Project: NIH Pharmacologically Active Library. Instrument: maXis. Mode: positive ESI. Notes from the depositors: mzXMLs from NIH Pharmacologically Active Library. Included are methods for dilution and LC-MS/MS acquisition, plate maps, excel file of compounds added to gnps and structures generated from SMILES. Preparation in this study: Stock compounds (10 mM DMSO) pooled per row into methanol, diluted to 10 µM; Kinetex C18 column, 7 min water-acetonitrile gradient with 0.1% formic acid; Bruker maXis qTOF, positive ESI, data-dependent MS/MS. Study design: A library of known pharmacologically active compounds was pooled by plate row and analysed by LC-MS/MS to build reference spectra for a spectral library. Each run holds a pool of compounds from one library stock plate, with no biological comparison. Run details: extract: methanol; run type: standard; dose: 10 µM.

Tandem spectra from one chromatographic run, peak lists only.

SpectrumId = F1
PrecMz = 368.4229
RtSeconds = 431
mass         RA
82.868       17.5
117.954      16.4
128.066      15.7
149.880      15.7
158.086      15.7
239.128      16.8
248.997      20.0
266.997      30.7
269.970      17.1
283.025      30.7
285.016      17.9
299.052      18.2
313.240      17.5
368.423      100.0

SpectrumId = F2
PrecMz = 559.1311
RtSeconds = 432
mass         RA
223.059      19.8
225.043      32.4
226.044      14.1
285.017      16.6
299.066      13.1
301.063      16.8
302.064      21.6
359.066      13.3
483.171      13.8
489.840      14.3
505.741      13.6
511.091      12.6
557.490      17.1
559.129      100.0

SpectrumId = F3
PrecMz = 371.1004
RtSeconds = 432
mass         RA
140.143      35.7
150.087      63.7
151.020      31.2
155.055      32.5
189.090      33.8
268.975      52.2
269.976      33.8
282.052      34.4
285.008      100.0
286.003      36.3
287.260      32.5
299.067      58.0
368.424      95.6
369.432      80.3

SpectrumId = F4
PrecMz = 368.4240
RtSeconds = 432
mass         RA
47.062       16.7
177.168      18.0
240.932      18.7
266.024      18.0
266.994      34.3
268.983      24.0
281.046      21.7
283.236      16.3
285.012      28.0
299.068      16.3
311.144      17.7
321.984      16.7
340.962      16.7
368.423      100.0

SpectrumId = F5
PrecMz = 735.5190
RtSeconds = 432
mass         RA
117.076      25.1
130.158      23.1
194.007      23.6
226.951      21.5
337.213      25.1
371.231      28.7
405.216      22.6
446.847      23.6
477.209      25.1
489.311      25.6
495.849      25.6
545.120      22.0
560.125      21.0
735.508      100.0

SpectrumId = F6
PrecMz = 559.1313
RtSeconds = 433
mass         RA
208.024      8.3
209.029      10.4
225.046      18.8
226.047      9.0
227.042      21.1
283.050      9.4
285.010      12.7
287.010      13.0
299.068      15.7
300.060      8.5
301.061      13.5
355.074      9.1
357.068      7.3
559.126      100.0

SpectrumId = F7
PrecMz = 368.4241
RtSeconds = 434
mass         RA
185.793      10.5
221.187      10.7
236.110      12.4
253.141      10.3
266.995      21.2
267.997      16.8
268.984      12.7
281.193      10.7
283.035      10.0
285.013      26.9
286.013      11.6
299.059      14.0
359.786      10.3
368.427      100.0

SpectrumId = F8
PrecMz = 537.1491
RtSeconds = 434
mass         RA
207.031      26.8
223.065      30.2
224.072      22.0
225.042      100.0
267.001      28.9
268.998      20.3
281.049      39.2
283.029      32.0
285.011      60.5
298.166      19.2
299.061      52.6
355.073      50.9
356.078      30.2
360.025      19.6

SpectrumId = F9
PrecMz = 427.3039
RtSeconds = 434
mass         RA
74.059       29.8
107.084      28.6
188.092      33.5
200.137      23.6
212.102      22.4
240.160      24.8
243.143      29.2
259.822      21.7
272.872      34.2
323.242      24.2
368.296      31.7
369.255      24.8
425.262      24.8
427.302      100.0

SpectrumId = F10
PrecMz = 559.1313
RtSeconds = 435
mass         RA
173.136      10.8
181.888      12.0
184.904      13.6
209.028      18.5
225.045      14.7
227.039      20.4
268.992      15.7
281.055      11.2
283.049      12.0
286.992      9.6
289.013      10.2
301.053      21.4
557.429      17.3
559.127      100.0

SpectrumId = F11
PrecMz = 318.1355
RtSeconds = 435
mass         RA
85.048       9.7
105.069      9.9
106.051      9.9
114.011      41.5
114.082      13.4
116.005      16.8
120.082      9.9
133.101      12.1
135.904      9.7
141.022      100.0
142.028      19.6
143.017      24.1
149.101      9.7
161.096      33.8

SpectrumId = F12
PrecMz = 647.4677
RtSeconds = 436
mass         RA
210.090      17.0
235.150      17.8
257.083      17.8
317.177      17.4
367.185      16.6
391.313      18.2
422.332      17.0
441.060      17.4
451.276      16.6
593.230      17.0
634.398      17.0
634.499      18.5
645.386      23.5
647.463      100.0

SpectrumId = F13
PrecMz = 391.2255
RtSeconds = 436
mass         RA
135.084      44.4
149.024      93.9
152.017      41.4
185.131      100.0
205.140      52.5
242.151      44.4
263.236      41.4
273.197      52.5
291.788      47.5
368.277      42.4
373.186      44.4
388.225      41.4
389.254      83.8
389.281      44.4

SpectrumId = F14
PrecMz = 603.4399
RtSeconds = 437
mass         RA
45.061       11.8
92.124       11.3
115.079      11.6
196.973      11.1
209.946      10.9
219.172      11.3
273.174      10.7
408.664      12.9
427.670      11.6
514.498      11.6
518.367      11.8
601.060      10.7
601.338      28.4
603.441      100.0

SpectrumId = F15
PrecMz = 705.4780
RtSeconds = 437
mass         RA
175.071      31.7
226.056      31.1
242.851      31.1
298.706      34.2
335.960      34.8
409.949      28.0
446.288      31.7
475.411      34.2
493.967      29.2
568.944      33.5
579.964      39.1
580.016      28.0
612.508      28.6
705.473      100.0

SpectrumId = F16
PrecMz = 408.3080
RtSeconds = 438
mass         RA
94.023       23.0
150.091      23.9
162.093      28.2
178.124      52.1
191.114      100.0
192.140      42.6
221.178      20.6
226.149      26.8
250.177      51.2
253.163      24.9
256.129      29.2
266.173      34.4
381.249      23.0
405.283      28.7

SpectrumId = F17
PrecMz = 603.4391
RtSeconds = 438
mass         RA
137.127      32.6
177.051      38.1
177.120      31.3
198.990      29.2
288.029      34.0
309.192      33.3
350.771      35.4
429.854      35.4
431.242      29.9
431.436      30.6
499.032      37.4
517.382      32.0
534.254      45.6
603.448      100.0

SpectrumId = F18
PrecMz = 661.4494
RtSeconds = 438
mass         RA
184.890      17.8
191.096      16.2
191.146      16.5
295.286      14.3
321.006      14.6
344.293      14.3
438.789      16.2
495.257      22.4
516.400      14.3
517.350      14.3
540.830      16.5
616.455      14.0
659.486      14.3
661.450      100.0

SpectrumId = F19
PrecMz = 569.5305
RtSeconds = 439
mass         RA
99.061       10.8
109.100      11.4
128.021      9.1
223.189      7.9
267.240      7.8
271.250      8.5
295.278      10.8
302.865      8.3
317.251      12.0
331.307      8.1
551.514      8.2
551.561      9.1
552.530      8.9
569.529      100.0

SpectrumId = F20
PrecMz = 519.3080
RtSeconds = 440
mass         RA
95.089       28.1
126.976      28.1
244.131      24.7
258.232      33.2
275.799      25.3
283.119      24.2
294.121      30.9
341.282      30.9
369.794      38.2
448.919      28.7
461.253      29.2
516.393      71.3
517.384      100.0
519.308      91.6

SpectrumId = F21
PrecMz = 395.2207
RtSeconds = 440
mass         RA
116.964      47.7
128.984      48.8
130.999      60.6
143.004      47.7
148.974      43.5
156.984      66.5
158.994      46.5
167.037      43.5
170.994      72.4
172.993      62.9
174.989      100.0
176.981      49.4
184.983      55.9
393.216      42.4

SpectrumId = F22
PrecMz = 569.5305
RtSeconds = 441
mass         RA
94.061       10.8
117.037      14.3
132.107      11.7
147.098      10.8
153.049      12.8
221.095      12.8
225.194      10.8
287.192      11.0
313.311      12.1
317.255      16.8
331.291      11.5
552.515      12.6
566.696      11.5
569.528      100.0

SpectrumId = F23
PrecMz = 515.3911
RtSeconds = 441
mass         RA
148.063      14.7
167.071      13.4
167.849      16.9
210.818      15.3
281.110      15.0
364.144      12.5
364.802      12.5
375.272      12.8
377.226      19.4
379.417      14.7
427.254      14.7
483.110      12.8
513.541      16.2
515.387      100.0

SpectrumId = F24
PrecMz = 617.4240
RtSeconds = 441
mass         RA
109.064      26.1
184.899      54.3
230.132      30.4
253.118      23.4
353.254      28.8
417.226      26.1
451.233      25.0
456.772      28.3
473.564      27.7
571.468      25.5
608.883      24.5
615.377      31.5
615.556      25.5
617.418      100.0

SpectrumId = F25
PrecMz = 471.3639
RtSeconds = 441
mass         RA
139.035      13.5
151.118      14.2
174.035      14.7
197.085      12.7
197.818      13.7
250.009      13.0
250.061      82.1
251.062      18.4
274.132      13.2
294.855      13.2
306.123      33.1
362.184      66.9
418.239      15.4
471.363      100.0

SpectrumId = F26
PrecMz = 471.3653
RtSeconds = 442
mass         RA
174.036      10.7
205.063      12.4
238.166      13.3
241.894      11.9
250.063      61.8
251.054      11.9
295.358      11.4
299.257      13.5
306.125      86.9
307.134      11.9
362.187      99.3
363.190      20.0
448.464      12.1
471.362      100.0

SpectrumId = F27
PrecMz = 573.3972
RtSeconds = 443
mass         RA
133.104      15.2
177.796      13.0
184.896      13.0
185.120      13.7
240.132      18.0
257.229      15.2
296.272      14.0
319.118      12.4
356.178      13.7
452.282      14.0
496.261      23.9
496.297      14.6
536.410      13.4
573.396      100.0

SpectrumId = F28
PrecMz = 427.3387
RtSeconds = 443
mass         RA
131.086      17.6
170.100      18.3
184.895      21.8
188.997      16.0
200.994      17.9
216.145      17.2
227.092      16.4
233.073      19.5
282.148      20.6
315.301      17.2
349.773      16.8
380.709      16.8
385.255      16.8
427.334      100.0

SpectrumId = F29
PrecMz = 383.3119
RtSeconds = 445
mass         RA
103.053      22.0
112.992      19.5
120.855      25.0
130.998      25.0
172.113      32.0
186.113      24.0
198.126      21.0
235.113      27.0
245.043      20.5
266.199      25.5
318.152      20.5
339.149      22.5
343.189      22.0
383.313      100.0

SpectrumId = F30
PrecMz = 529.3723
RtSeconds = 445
mass         RA
109.098      17.1
158.049      15.7
175.134      22.1
197.121      18.9
216.904      15.4
217.094      16.1
234.159      20.0
257.322      15.4
261.122      15.7
453.426      16.4
476.106      16.1
508.305      17.5
526.313      16.8
529.366      100.0

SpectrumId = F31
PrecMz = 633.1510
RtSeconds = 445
mass         RA
155.048      43.1
219.099      37.1
227.047      61.2
238.907      50.0
285.019      50.9
292.305      45.7
301.136      39.6
326.233      46.6
362.335      37.9
461.185      39.6
631.204      37.9
631.429      52.6
631.465      41.4
633.152      100.0

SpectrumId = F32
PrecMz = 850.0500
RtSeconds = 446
mass         RA
133.087      22.9
175.139      23.4
225.038      23.9
255.009      27.4
299.922      22.9
450.266      23.4
459.690      22.9
502.006      26.4
525.677      25.9
563.963      38.3
640.771      23.9
675.980      38.8
808.000      100.0
808.987      51.2

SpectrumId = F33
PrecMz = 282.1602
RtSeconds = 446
mass         RA
67.945       30.1
105.068      39.0
107.056      29.6
118.064      29.6
120.056      36.3
123.082      36.3
180.082      36.3
184.074      44.4
184.102      33.6
197.115      39.0
212.146      35.9
226.098      100.0
238.099      28.7
282.161      35.9

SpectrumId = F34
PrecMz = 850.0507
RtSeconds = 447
mass         RA
236.957      13.8
272.714      12.8
328.965      14.9
413.271      13.8
497.312      15.2
519.245      13.0
519.298      27.1
520.308      17.8
521.306      14.4
543.959      13.3
675.979      29.2
806.166      14.9
807.996      100.0
809.007      15.7

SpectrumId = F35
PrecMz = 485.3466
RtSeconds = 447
mass         RA
150.092      19.5
151.919      18.5
164.157      23.1
180.950      16.8
312.170      18.2
313.163      17.2
340.202      15.5
387.159      15.5
395.653      15.8
411.326      17.2
428.823      15.5
444.158      16.5
482.255      18.2
485.343      100.0

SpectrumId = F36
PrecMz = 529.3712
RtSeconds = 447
mass         RA
107.086      41.9
116.081      35.0
147.006      35.0
184.882      35.9
224.231      38.5
227.068      35.9
241.059      41.9
266.079      39.3
327.172      35.9
374.294      35.9
418.390      42.7
463.273      38.5
509.274      42.7
529.378      100.0

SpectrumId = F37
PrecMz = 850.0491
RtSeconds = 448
mass         RA
98.984       13.2
177.123      8.5
307.273      9.6
324.990      8.5
353.269      9.8
379.014      10.0
402.839      9.0
553.409      10.0
635.968      9.6
676.012      9.0
808.002      100.0
809.004      15.4
846.516      12.4
847.561      9.8

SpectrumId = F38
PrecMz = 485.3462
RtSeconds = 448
mass         RA
89.090       27.5
107.086      27.5
121.105      24.6
133.095      28.7
134.093      28.1
195.924      45.6
260.820      25.7
277.169      26.3
284.275      25.1
331.173      29.2
334.794      26.3
421.302      24.6
482.813      29.2
485.343      100.0

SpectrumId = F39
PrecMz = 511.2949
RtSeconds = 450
mass         RA
106.065      20.3
123.097      25.5
163.148      19.9
182.111      19.9
208.164      19.5
275.114      42.0
276.120      36.8
299.184      19.5
340.095      19.5
362.839      22.5
366.171      19.0
389.285      19.0
509.328      37.2
511.291      100.0

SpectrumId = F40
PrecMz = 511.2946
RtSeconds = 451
mass         RA
135.118      14.3
172.858      12.2
180.043      14.1
194.939      12.5
229.154      22.7
260.023      14.1
275.114      40.6
276.121      18.5
290.361      12.0
319.873      14.8
322.062      12.2
458.185      12.2
500.780      14.6
511.295      100.0

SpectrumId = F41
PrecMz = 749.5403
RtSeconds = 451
mass         RA
71.985       23.8
189.169      25.4
240.916      28.1
250.031      24.3
295.129      23.3
329.202      28.1
381.300      23.3
436.349      22.8
478.218      22.8
554.561      23.8
575.792      25.9
704.989      25.9
740.223      27.5
749.536      100.0

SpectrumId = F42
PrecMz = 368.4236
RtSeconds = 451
mass         RA
132.066      20.7
133.037      22.1
196.114      22.1
200.004      19.7
213.880      21.1
224.130      20.2
247.235      19.3
279.164      20.2
307.211      26.3
309.115      22.1
328.354      20.7
351.170      23.0
360.205      26.3
368.423      100.0

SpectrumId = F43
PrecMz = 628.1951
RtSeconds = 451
mass         RA
223.066      52.8
225.043      44.2
230.162      28.1
230.929      27.1
267.001      45.2
281.052      40.2
285.007      95.0
299.063      100.0
300.070      30.7
301.054      44.7
343.127      27.1
355.073      43.2
357.070      35.7
625.367      43.2

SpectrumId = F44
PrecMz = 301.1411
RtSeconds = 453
mass         RA
91.055       45.7
140.919      46.6
144.082      43.1
145.087      36.2
160.084      38.8
174.129      37.1
185.125      40.5
213.147      36.2
272.196      46.6
282.189      50.0
286.215      68.9
287.226      100.0
299.060      37.1
299.213      41.4

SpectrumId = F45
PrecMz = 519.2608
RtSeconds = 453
mass         RA
162.904      6.5
165.091      6.1
185.861      6.2
223.969      6.0
241.117      8.5
251.047      9.2
251.143      6.0
259.138      6.6
307.104      12.1
384.880      6.4
479.269      41.6
480.274      12.6
498.289      6.4
519.258      100.0

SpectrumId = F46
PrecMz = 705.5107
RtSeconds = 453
mass         RA
126.073      56.8
195.109      47.0
212.065      45.1
223.055      48.0
231.096      52.9
277.163      46.1
307.228      47.0
312.027      100.0
409.272      48.0
421.796      51.0
486.866      52.9
621.505      47.0
622.185      65.7
699.761      51.9

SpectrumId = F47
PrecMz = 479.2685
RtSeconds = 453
mass         RA
145.022      5.5
153.068      7.0
157.002      5.6
198.844      5.3
237.156      5.2
238.242      5.1
251.042      6.8
253.044      7.1
307.104      12.8
308.114      8.1
405.789      5.3
437.189      6.2
476.321      7.5
479.266      100.0

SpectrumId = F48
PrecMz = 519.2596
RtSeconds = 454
mass         RA
122.097      5.8
226.154      5.9
229.987      5.8
252.138      6.3
266.144      5.7
270.958      5.7
275.284      6.5
330.113      5.8
401.219      5.8
479.267      58.7
480.275      33.8
481.278      8.5
517.371      8.2
519.260      100.0

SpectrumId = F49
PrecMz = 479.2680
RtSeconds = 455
mass         RA
244.152      12.6
251.044      54.0
251.134      12.4
252.051      37.2
253.053      12.2
271.168      13.1
307.108      33.3
308.109      31.5
358.993      11.5
363.177      15.9
364.170      14.3
365.166      17.9
435.277      11.5
479.266      100.0

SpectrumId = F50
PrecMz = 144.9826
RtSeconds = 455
mass         RA
69.978       44.6
103.055      48.9
103.958      33.7
121.969      100.0
131.057      51.1
131.958      32.6
132.065      47.8
142.065      38.0

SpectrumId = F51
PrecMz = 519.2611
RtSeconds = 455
mass         RA
181.094      5.1
230.875      4.8
311.046      5.2
324.119      6.7
336.055      4.7
336.121      4.7
348.371      5.0
353.127      4.9
363.924      5.5
365.182      5.4
453.926      6.7
479.270      8.6
517.369      12.1
519.258      100.0

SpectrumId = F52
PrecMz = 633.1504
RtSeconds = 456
mass         RA
173.098      10.5
267.031      10.1
267.986      12.3
288.073      9.6
332.210      9.9
343.021      10.3
357.066      16.6
556.907      11.2
567.281      9.8
630.583      10.3
630.934      12.3
631.440      100.0
631.588      12.0
633.146      97.8

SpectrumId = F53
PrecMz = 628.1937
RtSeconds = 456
mass         RA
147.065      39.8
207.030      35.9
223.063      82.5
225.044      38.3
267.001      42.2
267.994      35.1
281.053      53.0
285.014      70.9
299.055      68.5
343.012      28.3
355.070      70.1
356.075      100.0
429.082      34.3
625.379      31.5

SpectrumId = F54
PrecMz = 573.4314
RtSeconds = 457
mass         RA
52.042       12.2
100.098      14.6
121.109      13.8
152.073      13.0
153.030      11.9
161.121      11.9
215.137      14.6
273.164      14.1
426.099      12.5
497.277      12.5
570.407      15.2
571.435      19.2
571.711      14.1
573.432      100.0

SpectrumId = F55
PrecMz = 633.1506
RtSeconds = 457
mass         RA
149.046      11.6
207.034      15.6
225.050      20.7
227.038      11.8
265.019      12.4
287.007      12.8
299.061      12.6
300.058      16.0
301.054      18.1
343.013      13.6
357.067      12.0
519.267      14.4
631.436      57.0
633.145      100.0

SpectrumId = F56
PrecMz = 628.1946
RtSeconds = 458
mass         RA
207.031      34.9
223.062      50.3
224.065      44.0
225.045      45.6
266.997      46.9
281.051      87.7
282.044      35.5
283.047      33.0
285.008      66.0
299.058      50.3
300.060      47.8
355.070      100.0
356.078      30.5
357.077      36.8

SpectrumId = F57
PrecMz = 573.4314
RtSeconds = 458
mass         RA
167.989      16.7
184.115      18.5
184.890      16.7
229.176      21.3
236.847      17.6
253.119      17.6
327.204      17.6
439.373      22.2
500.023      20.4
519.240      18.1
519.296      19.9
571.475      19.4
571.529      17.6
573.432      100.0

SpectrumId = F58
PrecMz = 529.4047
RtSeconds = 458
mass         RA
121.098      8.7
158.968      8.1
163.153      8.7
207.032      8.3
265.045      8.3
267.048      8.7
281.841      9.3
289.132      8.1
326.129      8.5
343.060      8.9
371.219      8.3
443.341      9.3
526.292      10.3
529.402      100.0

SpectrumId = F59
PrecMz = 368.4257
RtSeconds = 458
mass         RA
107.086      22.9
149.050      22.9
171.109      33.3
182.971      22.4
184.885      22.9
215.911      24.5
217.161      24.5
225.162      25.0
236.207      23.4
285.007      24.5
329.307      27.6
366.283      30.2
366.320      27.6
368.422      100.0

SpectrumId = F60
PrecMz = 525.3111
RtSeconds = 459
mass         RA
119.057      18.3
134.940      20.8
135.121      22.6
166.956      18.3
170.095      20.8
229.160      28.1
263.062      20.0
275.112      29.8
293.040      20.0
327.330      27.2
410.339      23.0
481.284      29.8
523.266      24.3
525.317      100.0

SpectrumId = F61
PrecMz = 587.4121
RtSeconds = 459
mass         RA
101.064      15.3
119.094      11.8
137.136      19.1
147.117      13.3
228.140      14.2
250.169      14.7
301.143      12.4
302.149      14.2
497.396      12.7
519.261      34.4
520.265      12.4
527.353      13.3
583.887      13.0
587.407      100.0

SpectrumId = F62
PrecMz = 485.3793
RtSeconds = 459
mass         RA
116.931      9.0
122.097      8.3
123.115      7.9
153.128      8.5
157.019      8.1
175.084      9.4
232.162      7.2
270.182      7.9
291.876      8.5
334.797      7.4
369.182      8.7
388.284      9.2
482.799      8.7
485.376      100.0

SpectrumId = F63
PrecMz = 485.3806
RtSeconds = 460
mass         RA
122.092      14.9
128.960      15.3
129.990      16.3
178.173      18.8
245.950      16.3
248.127      14.6
275.208      17.4
301.779      17.4
371.219      15.3
393.084      15.6
410.211      17.4
412.245      17.7
442.377      14.9
485.376      100.0

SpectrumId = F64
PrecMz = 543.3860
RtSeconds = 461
mass         RA
129.981      7.2
159.101      8.1
210.096      8.1
216.069      7.4
277.153      9.3
280.993      8.9
283.264      9.1
294.138      8.3
313.384      7.6
343.226      8.8
345.190      7.2
410.690      7.2
414.835      7.4
543.385      100.0

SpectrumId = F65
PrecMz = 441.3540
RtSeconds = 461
mass         RA
107.043      96.5
121.087      82.8
155.033      81.0
182.108      77.6
187.059      98.3
211.098      96.5
217.848      77.6
233.112      100.0
273.125      96.5
293.135      75.9
331.216      98.3
349.415      79.3
353.172      94.8
420.379      86.2

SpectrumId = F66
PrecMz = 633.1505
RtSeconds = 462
mass         RA
223.063      17.3
225.043      8.8
227.039      18.8
266.995      9.7
282.050      8.6
283.040      14.6
287.008      13.7
299.061      9.3
301.060      14.2
326.980      8.5
355.080      8.9
357.067      14.8
358.060      11.6
633.146      100.0

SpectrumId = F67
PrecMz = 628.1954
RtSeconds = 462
mass         RA
149.045      24.9
207.031      39.2
223.062      46.4
225.043      76.9
226.043      29.0
266.996      37.7
268.976      22.2
281.051      79.0
285.008      91.7
286.009      24.3
299.060      53.2
341.018      30.2
355.071      100.0
356.068      47.0

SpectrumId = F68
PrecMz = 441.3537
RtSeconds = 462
mass         RA
75.910       12.6
117.089      15.0
151.150      16.5
179.835      12.6
195.142      13.8
201.061      13.5
225.108      14.1
255.101      14.7
267.087      19.1
281.056      16.2
344.662      18.5
396.239      15.6
439.293      15.0
441.354      100.0

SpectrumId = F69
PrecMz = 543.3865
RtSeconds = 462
mass         RA
123.113      13.0
146.100      12.7
181.124      13.6
185.888      13.9
256.097      12.7
284.262      13.3
311.211      14.9
351.125      13.6
393.814      12.7
500.286      13.6
504.301      14.2
504.811      13.6
527.522      13.3
543.382      100.0

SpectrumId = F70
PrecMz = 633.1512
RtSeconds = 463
mass         RA
223.061      7.6
225.045      10.7
227.042      7.0
281.048      6.6
282.055      5.0
283.051      4.2
285.012      6.2
299.061      4.4
301.057      6.6
355.072      4.7
357.066      4.8
358.064      4.2
631.401      4.8
633.149      100.0

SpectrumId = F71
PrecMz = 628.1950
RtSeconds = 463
mass         RA
207.031      48.2
223.065      61.8
225.042      67.7
266.998      27.6
281.052      45.5
282.053      23.2
285.007      61.3
299.062      100.0
300.061      26.3
341.018      23.8
355.069      97.6
356.071      43.3
357.065      25.7
359.028      28.2

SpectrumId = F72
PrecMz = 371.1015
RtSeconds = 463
mass         RA
151.027      56.7
183.184      45.2
213.976      43.3
247.905      54.8
249.993      51.9
267.000      61.5
267.988      49.0
268.984      94.2
281.051      46.1
285.011      58.6
299.055      64.4
308.887      57.7
368.419      100.0
369.416      54.8

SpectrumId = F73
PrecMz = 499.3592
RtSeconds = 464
mass         RA
95.087       12.7
107.968      14.1
158.086      12.9
170.064      12.9
204.078      11.9
300.225      10.9
386.737      11.2
389.250      10.9
396.905      12.4
459.259      11.2
496.367      12.4
496.822      15.4
497.280      18.4
499.356      100.0

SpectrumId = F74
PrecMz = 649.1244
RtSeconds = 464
mass         RA
176.041      89.5
279.035      80.7
307.291      91.2
390.311      75.4
431.345      98.2
458.948      87.7
470.261      82.4
501.244      94.7
548.313      100.0
561.336      78.9
597.051      82.4
603.263      86.0
610.499      87.7
647.332      77.2

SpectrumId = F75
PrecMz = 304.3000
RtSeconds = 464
mass         RA
47.073       36.9
91.052       80.3
162.212      43.4
172.115      32.0
188.139      31.2
195.078      33.6
212.238      100.0
216.142      32.0
240.182      30.3
245.127      31.2
246.187      32.8
257.089      32.8
274.891      37.7
302.159      36.9

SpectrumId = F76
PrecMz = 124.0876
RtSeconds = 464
mass         RA
105.068      50.9
106.066      51.7
107.070      100.0
120.077      6.0
120.125      8.6
122.090      27.6

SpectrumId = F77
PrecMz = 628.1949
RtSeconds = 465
mass         RA
223.062      41.9
225.041      76.6
267.001      73.8
268.978      27.1
281.051      100.0
283.036      26.0
285.010      46.7
299.061      45.6
300.061      31.0
341.017      31.4
355.067      75.0
356.064      37.0
357.072      26.4
359.028      37.0

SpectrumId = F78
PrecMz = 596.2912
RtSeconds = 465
mass         RA
138.001      4.1
156.842      4.7
169.190      4.1
259.244      4.8
267.005      5.2
270.975      4.2
280.956      5.2
309.118      7.3
431.296      4.6
441.208      5.3
494.768      4.8
497.274      9.0
498.290      12.5
596.291      100.0

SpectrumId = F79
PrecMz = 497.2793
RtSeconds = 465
mass         RA
121.017      49.5
137.136      50.5
158.965      98.9
161.060      46.3
173.135      45.3
173.872      47.4
229.007      47.4
246.166      46.3
255.146      52.6
257.223      44.2
270.192      45.3
387.261      48.4
495.237      74.8
497.276      100.0

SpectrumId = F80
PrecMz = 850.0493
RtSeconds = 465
mass         RA
73.992       16.2
189.134      15.9
190.120      15.9
198.950      16.8
318.909      15.9
563.954      25.1
569.975      15.9
666.651      23.2
675.971      21.9
711.477      18.7
807.761      17.5
808.001      100.0
808.983      20.9
809.008      19.0

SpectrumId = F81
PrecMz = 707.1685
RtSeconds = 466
mass         RA
97.100       20.4
166.094      22.2
252.970      20.0
265.012      20.9
313.201      20.4
316.128      22.2
360.076      27.1
377.311      20.9
482.336      26.2
519.263      20.9
541.534      20.4
627.275      20.4
683.426      20.4
707.168      100.0

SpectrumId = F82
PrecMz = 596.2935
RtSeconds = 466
mass         RA
80.989       7.9
203.181      5.6
218.087      6.4
280.913      6.5
283.159      6.2
312.307      5.6
356.321      5.4
357.908      5.5
441.214      8.2
497.285      22.1
532.026      5.5
563.394      6.2
591.694      5.6
596.291      100.0

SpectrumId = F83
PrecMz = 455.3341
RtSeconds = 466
mass         RA
108.079      22.2
142.940      24.9
148.072      19.5
180.923      23.1
190.018      21.7
207.023      21.3
210.018      21.7
224.058      23.5
269.293      19.9
357.019      22.2
359.008      33.9
362.051      28.5
391.042      19.5
455.333      100.0

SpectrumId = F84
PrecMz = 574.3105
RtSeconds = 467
mass         RA
77.964       26.4
100.023      27.8
116.016      53.3
123.117      26.9
184.888      23.1
189.123      24.1
207.857      22.2
279.178      27.4
295.827      23.1
329.087      20.8
341.095      21.7
376.797      23.6
398.489      22.6
537.306      100.0

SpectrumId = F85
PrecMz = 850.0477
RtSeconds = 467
mass         RA
236.963      7.9
305.198      7.6
329.148      7.5
355.069      10.7
411.941      11.0
446.267      9.0
543.963      16.6
633.426      8.2
683.957      7.5
695.052      8.1
805.114      8.2
808.006      100.0
808.087      7.5
809.009      12.1

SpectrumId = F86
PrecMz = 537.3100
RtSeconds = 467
mass         RA
142.999      8.6
177.120      11.2
236.991      10.4
246.922      10.8
247.961      9.0
266.011      9.2
284.816      9.2
329.094      9.4
359.778      9.2
382.206      9.2
404.198      9.2
435.244      10.0
457.270      10.6
537.311      100.0

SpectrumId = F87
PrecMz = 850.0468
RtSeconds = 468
mass         RA
155.989      9.5
250.179      8.3
374.094      8.2
385.251      9.5
451.945      10.2
538.302      9.0
655.990      8.0
675.984      12.8
749.991      8.9
767.342      8.0
807.670      8.5
807.995      100.0
809.009      13.0
847.566      9.2

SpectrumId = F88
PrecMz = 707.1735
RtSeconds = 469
mass         RA
184.077      13.5
213.194      14.9
225.039      14.9
251.165      13.8
299.069      12.9
359.032      16.6
386.275      16.0
435.277      14.3
504.194      15.7
608.402      13.8
705.193      13.2
705.478      37.6
705.523      31.7
707.173      100.0

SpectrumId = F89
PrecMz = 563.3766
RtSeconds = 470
mass         RA
137.129      30.7
149.099      24.9
182.896      21.3
211.110      20.9
226.951      21.8
284.846      20.9
298.916      21.8
334.183      21.3
376.307      23.1
386.232      25.8
462.250      23.1
507.376      21.3
561.375      45.3
563.371      100.0

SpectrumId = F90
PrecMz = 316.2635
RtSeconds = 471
mass         RA
70.036       7.5
155.028      8.2
166.065      7.6
185.110      7.1
202.121      6.8
216.133      15.0
230.154      9.9
237.125      7.2
244.190      6.9
257.143      6.8
300.233      100.0
301.232      42.7
302.236      11.8
316.262      91.6

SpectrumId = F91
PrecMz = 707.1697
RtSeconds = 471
mass         RA
114.904      31.5
163.214      31.5
165.096      32.6
264.834      29.3
358.213      33.7
383.132      30.4
438.284      31.5
495.260      33.7
502.809      30.9
579.992      29.3
657.397      32.6
661.454      32.6
705.496      43.1
707.167      100.0
